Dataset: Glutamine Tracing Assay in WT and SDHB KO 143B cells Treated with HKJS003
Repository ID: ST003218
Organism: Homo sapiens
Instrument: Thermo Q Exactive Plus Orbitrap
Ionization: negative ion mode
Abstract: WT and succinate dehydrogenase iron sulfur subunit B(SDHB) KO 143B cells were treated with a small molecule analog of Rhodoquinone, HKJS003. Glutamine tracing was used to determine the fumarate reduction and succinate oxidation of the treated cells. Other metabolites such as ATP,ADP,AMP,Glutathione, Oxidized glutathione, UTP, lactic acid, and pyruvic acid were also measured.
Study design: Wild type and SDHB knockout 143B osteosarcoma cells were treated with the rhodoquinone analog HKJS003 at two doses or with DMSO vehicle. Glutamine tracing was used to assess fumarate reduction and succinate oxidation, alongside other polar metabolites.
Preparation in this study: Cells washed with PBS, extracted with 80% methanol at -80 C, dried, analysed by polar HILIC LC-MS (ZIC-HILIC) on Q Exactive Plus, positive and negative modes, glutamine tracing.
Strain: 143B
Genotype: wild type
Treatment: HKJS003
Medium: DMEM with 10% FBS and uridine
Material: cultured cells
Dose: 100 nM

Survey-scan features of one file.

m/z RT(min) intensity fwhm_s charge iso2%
125.035 9.85 4.1e5 7 - -
172.062 9.85 3.7e5 13 - -
76.003 9.85 2.9e5 4 - -
164.046 9.85 2.6e5 13 - -
123.019 9.85 2.4e5 10 - -
117.019 9.85 2.4e5 10 - -
120.019 9.85 2.4e5 6 - -
115.014 9.85 2.2e5 6 - -
138.030 9.85 2.2e5 7 - -
160.062 9.85 2.1e5 9 - -
165.077 9.85 1.7e5 13 - -
98.035 9.85 1.6e5 7 - -
132.019 9.85 1.5e5 9 - -
162.078 9.85 1.4e5 10 - -
203.067 9.85 1.4e5 14 - -
104.024 9.85 1.4e5 4 - -
164.082 9.85 1.4e5 20 - -
97.003 9.85 1.3e5 4 - -
314.881 9.85 1.2e5 28 - -
152.985 9.85 1.2e5 25 - -
153.030 9.85 1.1e5 9 - -
232.084 9.85 1.0e5 10 - -
388.959 9.85 9.5e4 10 - -
146.046 9.85 9.0e4 7 - -
112.998 9.85 7.7e4 9 - -
246.100 9.85 6.4e4 12 - -
180.882 9.85 6.1e4 12 - -
96.044 9.85 5.6e4 6 - -
141.066 9.85 5.4e4 9 - -
625.935 9.88 9.1e4 17 - -
354.839 9.88 1.4e5 23 - -
603.967 9.88 5.9e4 14 1 -
535.038 9.90 1.9e5 10 1 -
573.964 9.90 1.5e5 12 - -
274.141 9.90 7.8e4 12 - -
99.008 9.90 7.2e4 45 - -
129.018 9.90 6.0e4 17 - -
426.023 9.90 2.6e5 13 - -
226.996 9.90 8.3e4 10 - -
508.980 9.92 4.3e5 13 - -
